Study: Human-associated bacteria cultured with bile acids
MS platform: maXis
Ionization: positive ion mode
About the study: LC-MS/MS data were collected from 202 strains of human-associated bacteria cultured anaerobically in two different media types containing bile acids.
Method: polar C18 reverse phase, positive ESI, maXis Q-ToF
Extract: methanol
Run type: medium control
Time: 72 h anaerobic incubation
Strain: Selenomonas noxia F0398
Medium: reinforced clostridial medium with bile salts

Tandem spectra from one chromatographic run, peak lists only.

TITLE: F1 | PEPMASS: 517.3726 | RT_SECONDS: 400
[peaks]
[517.3692, 100]; [224.8813, 15]; [515.3729, 14]; [128.9520, 12]; [343.2205, 11];
[90.9777, 8]; [385.2262, 8]; [244.9383, 8]; [233.1221, 7]; [191.0691, 7];
[235.1420, 7]; [254.0998, 7]; [429.9613, 7]; [243.0627, 6]; [361.1983, 6];
[251.1078, 6]; [184.8846, 5]; [513.5110, 5]

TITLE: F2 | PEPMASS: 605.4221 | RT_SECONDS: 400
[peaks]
[200.9501, 100]; [605.4201, 58]; [336.9260, 20]; [90.9767, 12]; [158.9651, 10];
[202.9554, 9]; [265.1027, 7]; [266.9802, 6]; [331.0555, 6]; [603.3739, 6];
[352.8390, 6]; [543.3633, 6]; [275.1960, 5]; [119.0858, 5]; [242.9376, 5];
[226.9459, 5]; [400.8973, 5]; [262.8640, 5]

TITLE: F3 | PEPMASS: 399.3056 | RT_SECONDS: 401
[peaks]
[179.0991, 100]; [239.1942, 100]; [165.0540, 98]; [186.8851, 93]; [357.1452, 66];
[278.1368, 61]; [291.1332, 59]; [216.0843, 57]; [128.9512, 50]

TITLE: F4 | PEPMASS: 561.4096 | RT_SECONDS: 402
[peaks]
[158.9655, 100]; [250.1731, 80]; [243.1002, 74]; [219.0254, 71]; [418.2237, 71];
[541.3456, 71]; [357.1419, 69]; [163.0302, 67]; [191.0688, 65]; [309.1973, 61];
[346.7838, 61]; [217.9267, 59]; [338.8508, 59]; [275.0601, 51]; [242.9119, 49];
[378.9174, 49]; [199.0512, 47]; [218.9083, 41]

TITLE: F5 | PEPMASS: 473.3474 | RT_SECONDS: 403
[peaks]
[473.3433, 100]; [200.9511, 28]; [226.8739, 15]; [201.9568, 13]; [135.1175, 9];
[132.9645, 9]; [180.9161, 8]; [340.1624, 8]; [175.0735, 7]; [144.0183, 7];
[158.9619, 7]; [212.0205, 7]; [151.0392, 7]; [235.1412, 6]; [266.2527, 6];
[163.0339, 6]; [213.2401, 6]; [250.1746, 6]

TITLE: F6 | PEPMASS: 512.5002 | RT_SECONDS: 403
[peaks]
[283.2632, 100]; [256.2632, 77]; [512.5015, 64]; [284.2668, 35]; [257.2694, 13];
[102.0903, 10]; [228.2340, 9]; [274.2803, 8]; [311.2979, 7]; [377.7182, 6];
[89.0801, 4]; [172.9877, 4]; [407.2568, 4]; [111.1177, 4]; [262.8633, 4];
[258.9370, 4]; [88.0748, 3]; [219.2134, 3]

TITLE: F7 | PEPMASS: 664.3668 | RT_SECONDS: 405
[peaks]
[664.3663, 100]; [200.9490, 28]; [158.9716, 21]; [253.8768, 19]; [372.2021, 15];
[252.8718, 14]; [174.9501, 13]; [321.8685, 11]; [590.2974, 11]; [209.0734, 10];
[324.2857, 10]; [251.1334, 10]; [216.9246, 9]; [514.1641, 9]; [388.8565, 9];
[128.9526, 9]; [293.1391, 9]; [284.2775, 8]

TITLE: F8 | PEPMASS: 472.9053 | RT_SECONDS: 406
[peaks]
[200.9502, 100]; [471.3453, 12]; [201.9536, 10]; [90.9742, 10]; [132.9624, 8];
[179.0753, 7]; [271.0894, 6]; [276.1954, 6]; [324.3202, 6]; [132.9901, 6];
[213.2403, 6]; [239.0894, 6]; [142.9567, 6]; [471.2852, 5]; [135.1018, 5];
[358.8376, 4]; [313.1360, 4]

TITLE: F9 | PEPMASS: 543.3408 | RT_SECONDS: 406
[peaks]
[200.9518, 100]; [407.2419, 66]; [256.2628, 41]; [311.2924, 37]; [543.3408, 34];
[408.2489, 33]; [226.8790, 17]; [90.9759, 15]; [232.1318, 15]; [284.2649, 13];
[252.8718, 12]; [540.5421, 11]; [320.8606, 11]; [294.8620, 10]; [540.3470, 10];
[541.5286, 9]; [312.2986, 8]; [476.2961, 7]

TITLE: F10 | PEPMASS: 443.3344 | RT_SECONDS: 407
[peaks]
[443.3298, 100]; [128.9547, 12]; [119.0366, 11]; [184.8857, 11]; [167.0567, 8];
[95.0472, 7]; [285.2439, 6]; [212.0737, 6]; [201.0883, 6]; [398.3074, 5];
[403.2679, 5]; [353.2576, 5]; [293.1325, 5]; [347.2107, 5]; [209.0770, 4];
[347.0916, 3]; [378.2504, 3]; [441.3209, 3]

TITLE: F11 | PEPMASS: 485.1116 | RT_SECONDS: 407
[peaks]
[485.1150, 100]; [283.2679, 25]; [437.2576, 19]; [483.2808, 14]; [216.9216, 14];
[213.0124, 11]; [377.2353, 11]; [474.3325, 11]; [478.1820, 10]; [204.9792, 10];
[262.8678, 10]; [438.2546, 10]; [227.2026, 9]; [226.9435, 9]; [252.9460, 9];
[349.1638, 8]; [285.2123, 8]; [326.0308, 8]

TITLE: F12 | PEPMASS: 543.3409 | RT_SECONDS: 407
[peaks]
[200.9509, 100]; [407.2386, 92]; [476.2938, 30]; [543.3411, 30]; [311.2934, 29];
[256.2608, 24]; [540.5330, 24]; [294.8624, 16]; [408.2428, 13]; [184.8872, 12];
[541.5325, 11]; [284.2920, 10]; [252.8781, 10]; [474.2851, 10]; [158.9635, 9];
[201.9504, 8]; [336.9315, 8]; [279.1538, 6]

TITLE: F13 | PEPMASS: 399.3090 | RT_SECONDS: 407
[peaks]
[399.3092, 100]; [128.9559, 11]; [81.0734, 9]; [357.1449, 8]; [109.0964, 7];
[287.1239, 7]; [285.8551, 7]; [95.0842, 6]; [90.9773, 6]; [184.8831, 6];
[397.3036, 5]; [382.1254, 5]; [217.0961, 3]

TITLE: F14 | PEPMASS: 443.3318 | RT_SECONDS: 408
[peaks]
[443.3311, 100]; [400.8228, 7]; [253.0762, 5]; [80.9475, 4]; [196.0476, 4];
[238.9416, 4]; [184.1290, 4]; [427.2018, 4]; [359.0756, 3]; [129.0028, 3];
[441.2758, 3]; [395.3679, 3]; [331.1407, 3]; [352.8326, 2]

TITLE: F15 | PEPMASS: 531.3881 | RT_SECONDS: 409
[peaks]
[531.3828, 100]; [283.2603, 43]; [200.9506, 22]; [90.9755, 13]; [284.2665, 12];
[158.9638, 12]; [529.3533, 9]; [256.2635, 9]; [283.3010, 9]; [226.9513, 9];
[191.1771, 9]; [295.0181, 7]; [239.0816, 7]; [248.0780, 7]; [528.5085, 7];
[128.9488, 7]; [509.0038, 7]; [164.0826, 6]

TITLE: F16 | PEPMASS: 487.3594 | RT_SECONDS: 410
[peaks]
[487.3600, 100]; [485.1112, 31]; [90.9761, 18]; [191.0968, 10]; [184.8839, 9];
[485.2057, 8]; [221.0590, 7]; [85.0997, 7]; [227.2242, 7]; [83.0616, 6];
[364.7132, 6]; [283.2658, 6]; [485.4809, 6]; [249.1808, 6]; [285.8167, 5];
[315.2275, 5]; [226.9489, 5]; [228.2392, 5]

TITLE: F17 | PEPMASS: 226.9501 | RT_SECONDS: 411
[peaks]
[90.9767, 100]; [91.0558, 12]; [129.0736, 10]; [112.1114, 9]; [154.1551, 9];
[148.0872, 8]; [81.0680, 8]; [180.1761, 6]; [158.9638, 6]; [198.0905, 6];
[95.0816, 4]

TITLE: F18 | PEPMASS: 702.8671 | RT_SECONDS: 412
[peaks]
[226.9510, 100]; [158.9617, 24]; [90.9774, 12]; [362.9250, 12]; [200.9517, 8];
[569.2966, 6]; [294.8583, 5]; [227.9561, 4]; [430.9157, 4]; [237.1082, 4];
[474.2910, 4]; [700.4544, 3]; [83.0602, 3]; [226.8737, 3]; [495.8694, 3];
[699.3686, 3]; [458.3141, 3]; [368.8875, 3]

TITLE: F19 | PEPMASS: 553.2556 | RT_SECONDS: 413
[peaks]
[553.2545, 100]; [550.6361, 17]; [419.1804, 14]; [551.6328, 11]; [158.9639, 8];
[90.9762, 5]; [200.9481, 4]; [226.9524, 4]; [469.0956, 4]; [282.8216, 3];
[83.0615, 3]; [186.9993, 3]; [505.2831, 3]; [549.8284, 3]; [486.2525, 2];
[418.3758, 2]; [258.9625, 2]; [421.1979, 2]

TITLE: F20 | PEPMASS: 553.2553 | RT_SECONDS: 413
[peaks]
[553.2549, 100]; [551.6336, 17]; [550.6276, 16]; [419.1861, 10]; [420.1824, 5];
[437.2723, 4]; [216.9203, 3]; [90.9764, 3]; [128.9531, 3]; [550.3121, 3];
[119.0866, 2]; [438.2643, 2]; [158.9745, 2]; [293.2520, 2]; [550.4316, 2];
[174.9563, 2]; [200.8584, 1]; [455.2769, 1]

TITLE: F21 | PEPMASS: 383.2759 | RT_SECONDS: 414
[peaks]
[383.2785, 100]; [184.8914, 14]; [85.0264, 10]; [169.1022, 9]; [135.1114, 8];
[326.1764, 8]; [325.1332, 7]; [198.9525, 6]; [216.9190, 6]; [200.9086, 6];
[272.0710, 6]; [343.1296, 6]; [250.1760, 5]; [312.3140, 4]

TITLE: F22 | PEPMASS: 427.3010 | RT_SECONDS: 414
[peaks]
[90.9758, 100]; [427.3032, 93]; [158.9628, 40]; [226.9515, 9]; [78.9799, 8];
[252.1192, 7]; [112.0459, 6]; [248.2004, 6]; [341.1424, 6]; [358.9636, 6];
[142.1224, 6]; [128.9508, 5]; [163.0246, 5]; [279.1573, 5]; [302.1368, 5];
[257.2726, 4]; [425.2884, 4]; [235.2527, 4]

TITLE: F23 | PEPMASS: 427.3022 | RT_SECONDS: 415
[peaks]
[90.9762, 100]; [158.9622, 39]; [427.3048, 36]; [226.9493, 23]; [425.2875, 20];
[357.1481, 11]; [315.1236, 7]; [184.8904, 5]; [167.1014, 4]; [289.1571, 4];
[388.2792, 4]; [177.0889, 3]; [329.1776, 3]; [228.9439, 3]; [277.2509, 3];
[242.8451, 2]; [288.1573, 2]; [268.1555, 2]

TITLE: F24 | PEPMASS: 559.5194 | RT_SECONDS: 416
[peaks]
[559.5170, 100]; [357.1480, 33]; [200.9463, 29]; [158.9637, 29]; [288.1500, 18];
[128.9534, 17]; [216.9213, 16]; [556.2661, 15]; [226.9460, 14]; [311.3016, 14];
[284.2840, 12]; [300.2972, 11]; [289.9171, 10]; [375.1040, 10]; [148.9799, 10];
[312.3053, 10]; [147.0793, 9]; [320.8773, 9]

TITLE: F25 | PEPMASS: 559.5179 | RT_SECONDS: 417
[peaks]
[559.5161, 100]; [90.9787, 15]; [158.9664, 14]; [216.9189, 11]; [357.1441, 10];
[128.9522, 9]; [358.1524, 9]; [189.0183, 9]; [315.1436, 8]; [80.9482, 8];
[545.4445, 8]; [513.3432, 7]; [339.2850, 7]; [555.8801, 7]; [285.8131, 7];
[226.9559, 7]; [307.1147, 7]; [262.8708, 6]

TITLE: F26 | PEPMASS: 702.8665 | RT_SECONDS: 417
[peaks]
[226.9506, 100]; [90.9769, 12]; [362.9207, 11]; [158.9611, 6]; [200.9508, 5];
[362.8491, 4]; [699.3943, 4]; [294.9355, 3]; [371.1518, 3]; [294.8616, 3];
[639.3093, 2]; [318.2090, 2]; [364.9244, 2]; [246.7602, 2]; [253.8755, 2];
[497.3599, 2]; [148.9815, 2]; [217.9376, 2]

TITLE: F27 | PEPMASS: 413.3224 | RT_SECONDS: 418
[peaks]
[413.3219, 100]; [410.2211, 12]; [119.0862, 11]; [411.1675, 9]; [371.1631, 8];
[164.9266, 8]; [181.0731, 8]; [228.1942, 8]; [345.1962, 8]; [131.0825, 7];
[162.9354, 5]; [172.9772, 5]

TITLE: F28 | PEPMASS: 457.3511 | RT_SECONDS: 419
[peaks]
[457.3466, 100]; [184.8881, 50]; [185.8914, 22]; [413.2521, 12]; [455.2385, 12];
[340.9780, 10]; [95.0844, 10]; [250.8726, 10]; [415.1774, 10]; [312.0874, 9];
[319.2083, 8]; [443.2567, 8]; [178.1217, 8]; [202.8957, 8]; [230.2509, 8];
[227.2141, 8]; [284.2726, 8]; [318.9966, 7]

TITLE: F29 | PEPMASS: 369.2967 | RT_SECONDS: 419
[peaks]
[369.2938, 100]; [184.8897, 16]; [88.0793, 7]; [176.0136, 7]; [278.1321, 7];
[185.8892, 7]; [142.1224, 6]; [156.1356, 5]; [230.0764, 5]; [252.8691, 5];
[202.8947, 5]; [209.0752, 5]; [253.1048, 5]; [244.1256, 4]; [186.8834, 3]

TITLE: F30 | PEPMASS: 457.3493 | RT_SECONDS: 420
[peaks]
[457.3540, 100]; [184.8894, 40]; [252.8759, 16]; [95.0852, 14]; [185.8872, 13];
[299.1197, 11]; [190.9464, 8]; [413.3288, 8]; [392.3055, 7]; [230.2446, 7];
[101.0594, 7]; [274.9116, 6]; [439.3096, 6]; [200.2017, 6]; [254.8746, 6];
[436.1859, 6]; [259.1266, 6]; [119.0845, 6]

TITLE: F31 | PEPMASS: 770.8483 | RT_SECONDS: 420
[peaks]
[226.9498, 100]; [430.9124, 26]; [362.9275, 25]; [90.9761, 8]; [200.9489, 6];
[227.9540, 5]; [294.9326, 5]; [158.9655, 5]; [368.8952, 4]; [566.8229, 4];
[767.5363, 3]; [299.1157, 3]; [702.0119, 3]; [124.0904, 2]; [310.9231, 2];
[568.1427, 2]; [184.8868, 2]; [336.9251, 2]

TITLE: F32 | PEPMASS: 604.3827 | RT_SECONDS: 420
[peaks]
[604.3828, 100]; [200.9518, 36]; [548.3139, 11]; [602.3718, 6]; [226.9509, 6];
[158.9604, 3]; [336.9283, 3]; [569.3496, 2]; [302.8664, 2]; [546.3140, 2];
[474.2485, 2]; [492.2690, 2]; [332.8431, 2]; [274.1321, 2]; [587.2565, 2];
[107.9646, 2]; [321.0327, 2]; [206.9415, 1]

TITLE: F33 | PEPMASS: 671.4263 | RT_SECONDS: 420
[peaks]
[671.4263, 100]; [407.2427, 69]; [360.2143, 57]; [200.9521, 49]; [128.9535, 34];
[604.3821, 30]; [408.2400, 16]; [264.9265, 12]; [158.9608, 12]; [669.4165, 9];
[279.1577, 8]; [443.2016, 7]; [375.1929, 6]; [608.9827, 6]; [226.9456, 6];
[109.1007, 6]; [629.2915, 6]; [296.1351, 6]

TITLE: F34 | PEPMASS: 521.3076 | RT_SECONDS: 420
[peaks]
[521.3102, 100]; [184.8885, 41]; [465.2456, 25]; [435.2438, 19]; [466.2460, 19];
[252.8782, 17]; [518.3875, 17]; [453.1782, 16]; [281.0462, 14]; [184.9737, 11];
[148.9524, 11]; [151.0418, 11]; [273.1447, 10]; [202.8980, 10]; [141.1626, 9];
[421.2492, 9]; [148.9374, 9]; [315.1789, 9]

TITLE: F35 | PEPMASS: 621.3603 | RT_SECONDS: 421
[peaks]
[621.3616, 100]; [477.9885, 21]; [540.0017, 20]; [521.3068, 19]; [226.9511, 12];
[128.9521, 8]; [558.0104, 7]; [519.3045, 7]; [252.8740, 7]; [541.0040, 6];
[475.9890, 6]; [619.4286, 6]; [289.9506, 6]; [311.9477, 6]; [357.1548, 6];
[354.9594, 6]; [413.9770, 6]; [290.9274, 5]

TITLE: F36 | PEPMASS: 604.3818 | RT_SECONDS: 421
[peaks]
[604.3829, 100]; [548.3184, 12]; [200.9516, 9]; [602.3718, 6]; [549.3266, 2];
[474.2472, 1]; [226.9525, 1]; [492.2633, 1]; [336.9272, 1]; [550.3432, 1];
[158.9640, 1]; [547.3113, 1]; [475.2455, 1]; [90.9768, 1]; [550.3135, 1];
[546.3148, 1]

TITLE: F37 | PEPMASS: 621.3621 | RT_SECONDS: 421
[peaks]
[621.3636, 100]; [540.0044, 20]; [393.9689, 9]; [455.9879, 7]; [521.3069, 7];
[477.9851, 6]; [226.9513, 6]; [158.9622, 5]; [191.9606, 5]; [619.4307, 5];
[558.0228, 5]; [541.0035, 5]; [200.9538, 4]; [565.3051, 4]; [391.9786, 4];
[519.2943, 4]; [415.9767, 4]; [349.9600, 4]

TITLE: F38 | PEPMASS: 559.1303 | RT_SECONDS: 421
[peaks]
[559.1326, 100]; [357.1490, 9]; [226.9471, 8]; [80.9521, 7]; [90.9746, 7];
[358.1488, 4]; [545.2875, 4]; [453.2420, 4]; [557.2983, 3]; [407.2452, 3];
[557.3702, 3]; [284.9098, 3]; [238.9308, 3]; [354.9059, 3]; [450.3205, 3];
[223.0704, 3]; [289.1528, 3]; [218.9097, 3]

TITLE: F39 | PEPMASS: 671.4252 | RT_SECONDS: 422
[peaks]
[671.4207, 100]; [360.2152, 98]; [604.3828, 81]; [407.2412, 74]; [605.3873, 23];
[200.9537, 19]; [408.2427, 18]; [361.2132, 16]; [668.5337, 11]; [226.9498, 11];
[352.8337, 8]; [615.3719, 8]; [279.1616, 7]; [669.5379, 7]; [151.0748, 6];
[409.2679, 6]; [603.3668, 6]; [443.1941, 5]
